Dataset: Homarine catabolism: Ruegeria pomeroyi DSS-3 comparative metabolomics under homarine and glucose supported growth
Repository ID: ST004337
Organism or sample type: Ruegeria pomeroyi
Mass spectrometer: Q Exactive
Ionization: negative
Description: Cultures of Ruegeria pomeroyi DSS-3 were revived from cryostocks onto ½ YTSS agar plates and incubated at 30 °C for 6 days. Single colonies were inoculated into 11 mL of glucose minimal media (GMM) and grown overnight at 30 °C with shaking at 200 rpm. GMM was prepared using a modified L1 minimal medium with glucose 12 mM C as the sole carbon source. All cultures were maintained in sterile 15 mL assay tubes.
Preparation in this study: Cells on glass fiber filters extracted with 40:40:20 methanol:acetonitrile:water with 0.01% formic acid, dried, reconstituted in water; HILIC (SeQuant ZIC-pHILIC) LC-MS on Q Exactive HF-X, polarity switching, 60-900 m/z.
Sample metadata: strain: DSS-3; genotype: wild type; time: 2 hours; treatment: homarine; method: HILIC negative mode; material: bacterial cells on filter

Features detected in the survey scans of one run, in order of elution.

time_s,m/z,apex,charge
456,187.0618,5.3e4,-
456,202.0729,5.3e4,-
456,94.0286,4.7e4,-
456,161.0455,4.6e4,-
456,140.0454,4.5e4,-
456,76.0109,4.3e4,-
456,107.0369,4.3e4,-
456,135.0554,4.1e4,-
456,135.0302,3.8e4,-
457,82.0479,6.1e4,-
458,159.0667,1.7e5,-
458,90.0086,8.4e4,-
458,172.0621,7.9e4,-
458,160.0508,5.5e4,-
458,200.0935,4.6e4,-
459,178.9963,4.4e4,-
460,138.0186,8.1e4,-
461,61.0041,4.3e4,-
462,410.8363,1.2e5,-
462,408.8385,8.4e4,-
462,314.8487,4.5e4,-
462,117.0181,3.8e4,-
463,157.0114,4.0e4,-
463,184.0852,6.4e4,-
463,334.8563,5.4e4,-
464,116.0705,7.6e4,-
465,178.0714,7.9e4,-
465,226.8579,7.2e4,-
465,67.0289,6.8e4,-
465,152.0456,6.0e4,-
465,336.3274,5.4e4,-
465,140.0456,3.8e4,-
466,63.9994,7.9e4,-
466,122.0844,6.4e4,-
467,436.8328,4.9e4,-
468,304.6802,7.8e4,-
468,242.1036,3.6e4,-
469,135.0554,5.1e4,-
469,61.0097,4.2e4,-
470,220.8936,1.1e5,-
470,61.0359,1.0e5,-
470,220.7664,7.5e4,-
471,180.8413,1.5e5,-
471,116.0342,4.8e4,-
472,218.8956,2.6e5,-
472,356.8754,2.2e5,-
472,253.8835,2.1e5,-
472,61.0166,1.9e5,-
473,61.0008,2.6e5,-
473,267.0736,1.6e5,-
473,178.8434,1.5e5,-
474,180.8263,2.2e5,-
474,358.8733,2.0e5,-
474,176.9040,1.5e5,-
474,91.0209,9.3e4,-
474,100.0392,6.9e4,-
474,158.8442,6.7e4,-
475,354.8778,8.8e4,-
475,374.8686,8.1e4,-
475,290.0069,5.5e4,-
476,121.0509,3.3e5,-
476,222.7644,2.4e5,-
476,147.0666,1.6e5,-
476,135.0666,9.1e4,-
477,90.0085,6.4e4,-
477,107.0369,5.4e4,-
477,358.8559,5.0e4,-
478,174.9060,1.5e5,-
479,224.7624,1.5e5,-
479,159.0668,2.0e5,-
479,147.0666,2.0e5,-
479,74.0235,1.3e5,-
479,160.8421,1.0e5,-
479,121.0396,9.8e4,-
479,307.6771,8.5e4,-
480,182.8242,4.1e5,-
480,302.6824,7.1e4,-
480,117.0180,4.8e4,-
480,112.0140,3.9e4,-
481,301.6831,4.1e5,-
481,255.8814,2.2e5,-
481,299.6851,1.5e5,-
481,306.6781,8.4e4,-
481,376.8665,7.3e4,-
481,140.0455,5.9e4,-
481,162.8401,5.4e4,-
481,173.0924,3.8e4,-
482,169.8488,1.1e5,-
482,216.8977,9.9e4,-
482,360.8715,9.5e4,-
482,292.0045,4.7e4,-
483,61.0261,6.1e4,-
484,92.0242,3.8e5,-
484,120.0556,3.4e5,-
484,65.0133,3.3e5,-
484,136.0506,2.8e5,-
484,157.0510,2.5e5,-
484,118.0399,2.4e5,-
484,130.0400,2.2e5,-
484,133.0509,2.1e5,-
484,123.0553,2.1e5,-
484,186.0778,1.7e5,-
484,107.0239,1.7e5,-
484,138.0662,1.6e5,-
484,111.0552,1.6e5,-
484,93.0082,1.3e5,-
484,125.0345,1.2e5,-
484,134.0714,1.1e5,-
484,119.0603,8.5e4,-
484,168.0493,7.1e4,-
484,161.0456,6.8e4,-
484,72.0079,6.3e4,-
484,123.0188,3.6e4,-
485,61.9981,1.2e5,-
486,184.8222,1.8e5,-
486,214.0814,1.5e5,-
487,61.1153,1.4e5,-
488,171.0668,1.8e5,-
488,69.0082,9.3e4,-
488,141.0005,8.2e4,-
488,226.8520,6.0e4,-
488,183.0669,4.4e4,-
489,131.0352,2.2e5,-
489,198.0779,1.1e5,-
489,189.0773,7.7e4,-
489,256.8859,4.6e4,-
490,96.9836,1.6e5,-
490,256.8788,1.5e5,-
490,143.1067,1.1e5,-
490,473.2827,7.0e4,-
491,305.6792,2.8e5,-
491,61.0166,2.7e5,-
492,146.0238,5.2e4,-
492,156.9956,5.0e4,-
493,167.8508,7.3e4,-
493,336.3271,4.1e4,-
494,117.0909,5.4e4,-
495,314.8489,6.2e4,-
495,390.8285,4.9e4,-
496,408.8388,1.5e5,-
496,292.1918,4.0e4,-
497,410.8364,1.7e5,1
497,312.8510,4.8e4,-
499,276.8640,4.2e4,-
500,77.9684,1.7e5,-
500,190.0728,5.5e4,-
500,115.0389,5.1e4,-
500,256.0861,3.9e4,-
501,194.9392,1.3e5,-
501,311.1688,3.4e4,-
502,173.9567,2.1e5,-
502,61.0165,1.6e5,-
502,102.0549,1.4e5,-
502,128.0091,1.0e5,-
503,163.0616,3.8e5,-
503,148.0507,3.7e5,-
503,120.0556,3.5e5,-
503,136.0506,3.4e5,-
503,134.0349,3.1e5,-
503,131.0353,3.0e5,-
503,133.0509,2.7e5,-
503,157.0510,2.6e5,-
503,122.0349,2.5e5,-
503,171.0668,2.5e5,-
503,135.0665,2.4e5,-
503,150.0664,2.2e5,-
503,175.0618,2.2e5,-
503,147.0667,2.1e5,-
503,159.0667,2.0e5,-
503,95.0239,1.9e5,-
503,124.0505,1.9e5,-
503,310.9021,1.8e5,1
503,108.0192,1.7e5,-
503,90.9701,1.6e5,-
503,138.0662,1.6e5,-
503,186.0779,1.6e5,-
503,177.0774,1.6e5,-
503,172.0621,1.5e5,-
503,162.0664,1.5e5,-
503,173.0824,1.4e5,-
503,146.0714,1.4e5,-
503,114.0184,1.3e5,-
503,108.0555,1.2e5,-
503,97.0395,1.1e5,-
503,189.0772,1.1e5,-
503,121.0396,1.1e5,-
503,113.0346,1.1e5,-
503,164.0457,1.1e5,-
503,225.0888,1.1e5,-
503,119.0240,1.0e5,-
503,187.0617,9.5e4,-
503,152.0456,9.2e4,-
503,370.8691,9.1e4,-
503,173.0460,8.3e4,-
503,112.0141,8.3e4,-
503,216.0886,7.7e4,-
503,116.0243,7.7e4,-
503,160.0508,7.6e4,-
503,146.0350,7.5e4,-
503,156.9956,6.8e4,-
503,184.0620,6.0e4,-
503,161.0823,5.8e4,-
503,139.0503,5.4e4,-
503,87.0188,5.4e4,-
503,94.0286,5.1e4,-
504,174.9540,1.4e5,-
504,100.9844,1.2e5,-
504,292.8917,1.2e5,-
504,156.9432,5.1e4,-
504,134.9720,4.7e4,-
505,80.0106,6.6e4,-
505,180.8121,3.6e4,-
506,235.9533,9.0e4,-
506,178.8145,7.7e4,-
506,176.8165,4.5e4,-
506,242.1036,3.6e4,-
507,257.7336,9.0e4,-
507,194.9053,8.7e4,-
507,313.9310,6.2e4,-
507,155.9460,6.2e4,-
507,138.8743,6.0e4,-
507,255.7356,4.0e4,-
508,259.7315,9.4e4,-
508,215.7811,8.9e4,-
508,123.9010,7.9e4,-
508,136.8765,5.3e4,-
508,123.0189,5.0e4,-
508,133.0590,3.7e4,-
509,213.7833,8.8e4,-
509,366.8861,8.6e4,-
509,227.2014,5.2e4,-
509,230.9163,4.8e4,-
510,226.8520,4.8e4,-
510,234.9213,4.2e4,-
510,283.6374,3.5e4,-
510,211.7858,7.6e4,-
510,268.9015,6.6e4,-
510,281.2484,4.2e4,-
511,364.8891,1.4e5,-
511,146.0237,3.7e4,-
512,242.0782,1.1e5,-
512,202.0729,5.0e4,-
512,103.0388,3.6e4,-
513,192.1023,5.9e4,-
513,89.0232,4.4e4,-
513,115.0057,4.0e4,-
515,72.0079,4.6e4,-
515,336.3274,4.3e4,-
515,178.0866,3.4e4,-
516,330.1659,3.8e4,-
517,123.0189,4.4e4,-
517,89.0132,4.3e4,-
518,98.9656,4.0e5,-
518,61.0165,1.9e5,-
518,214.0813,1.1e5,-
518,94.0286,3.5e4,-
519,172.8296,5.6e4,-
520,61.0169,1.8e5,-
520,149.0458,5.1e4,-
521,66.0085,9.9e4,-
521,61.0359,6.5e4,-
521,74.9607,5.2e4,-
521,165.0773,4.2e4,-
521,108.0555,4.1e4,-
522,214.0800,1.1e5,-
522,116.0705,8.9e4,-
524,130.9562,3.6e5,-
524,110.0348,1.2e5,-
524,191.0126,5.3e4,-
524,154.0420,5.3e4,-
525,136.0119,8.0e4,-
526,94.9238,4.0e5,-
526,304.9334,5.5e4,-
526,329.1526,5.3e4,-
526,61.0045,4.6e4,-
526,76.0109,3.4e4,-
526,124.1208,1.2e5,-
526,168.8354,6.9e4,-
526,61.0044,3.6e4,-
527,61.0164,1.5e5,-
527,134.0713,3.6e4,-
528,306.9306,7.0e4,-
528,293.1145,6.2e4,-
529,259.1299,1.9e5,-
529,189.0155,1.3e5,-
529,214.0811,9.1e4,-
529,273.1013,4.8e4,-
530,170.8325,8.7e4,-
530,164.0345,6.8e4,-
532,98.9478,3.4e5,-
532,66.0085,1.4e5,-
532,122.0349,1.3e5,-
532,172.0620,6.2e4,-
532,202.0728,4.9e4,-
532,117.0909,4.2e4,-
533,188.0922,1.8e5,-
533,328.1686,1.4e5,-
533,155.0011,4.5e4,-
533,238.1276,4.0e4,-
535,223.0285,1.2e5,-
535,227.0227,4.6e4,-
536,107.0356,2.7e5,-
536,136.8906,1.4e5,-
536,61.0168,1.2e5,-
536,61.0262,4.0e4,-
536,82.0479,3.9e4,-
537,128.0342,1.5e5,-
537,108.9008,7.9e4,-
538,113.0345,4.1e4,-
538,304.0159,4.0e4,-
539,145.0510,3.2e5,-
539,118.0399,1.4e5,-
539,147.0666,1.1e5,-
539,315.9049,4.3e4,-
539,152.0455,3.7e4,-
539,335.9021,4.0e4,-
540,134.8936,3.9e5,-
541,141.0659,2.4e5,-
541,225.0256,1.1e5,-
541,210.9378,8.3e4,-
542,226.8499,3.6e4,-
543,187.0969,1.2e5,-
543,156.0424,7.6e4,-
543,169.0974,6.4e4,-
543,144.8687,5.1e4,-
545,121.0508,2.2e5,-
545,131.0353,2.0e5,-
545,148.0507,2.0e5,-
545,163.0617,1.7e5,-
545,157.0511,1.5e5,-
545,147.0667,1.2e5,-
545,366.8862,1.0e5,-
545,90.0085,8.6e4,-
545,146.0714,8.3e4,-
545,200.0936,8.1e4,-
545,247.0605,6.6e4,-
545,116.0243,5.5e4,-
545,160.0507,5.4e4,-
545,216.0882,4.9e4,-
545,201.0770,4.8e4,-
545,123.0189,4.7e4,-
545,210.0780,4.1e4,-
545,184.0621,3.8e4,-
545,174.9539,3.7e4,-
545,158.0394,3.6e4,-
547,290.9059,3.6e4,-
550,130.8882,4.1e4,-
551,159.0668,1.6e5,-
551,276.9317,1.0e5,-
551,66.0085,7.7e4,-
551,69.0082,6.2e4,-
551,165.0773,5.5e4,-
551,160.0619,4.3e4,-
551,126.0298,4.0e4,-
551,190.0728,3.6e4,-
551,406.9023,4.1e4,-
552,130.9951,1.2e5,-
552,440.8729,4.3e4,-
553,258.9210,2.5e5,-
554,259.9208,4.9e4,-
554,140.0455,3.9e4,-
556,331.9188,1.9e5,-
557,88.0028,3.5e5,-
557,96.9209,1.4e5,-
557,146.8658,5.3e4,-
558,61.0167,1.1e5,-
560,130.9562,3.4e5,-
560,144.9690,6.7e4,-
560,289.9086,5.6e4,-
560,123.9482,4.6e4,-
560,337.8985,3.6e4,-
561,142.9719,1.6e5,-
561,89.0133,4.9e4,-
562,96.0555,4.4e4,-
562,88.0392,4.0e4,-
562,196.0644,1.3e5,-
562,192.0792,9.4e4,-
562,194.0761,3.5e4,-
563,313.9084,1.3e5,-
563,107.0239,1.3e5,-
563,784.1499,4.7e4,-
563,103.0025,3.7e4,-
564,210.9378,5.9e4,-
565,121.0989,5.0e4,-
565,212.9350,4.7e4,-
565,289.1045,3.6e4,-
566,282.0844,1.6e5,-
566,198.9537,8.3e4,-
566,98.9728,7.4e4,-
567,140.9749,1.6e5,-
567,195.9755,1.5e5,-
567,336.8986,1.4e5,-
567,87.9714,1.2e5,-
567,197.9726,8.5e4,-
567,268.9014,6.1e4,-
567,115.0389,4.4e4,-
567,62.9841,4.2e4,-
567,260.9181,4.0e4,-
568,318.0611,2.2e5,-
568,139.0503,1.0e5,-
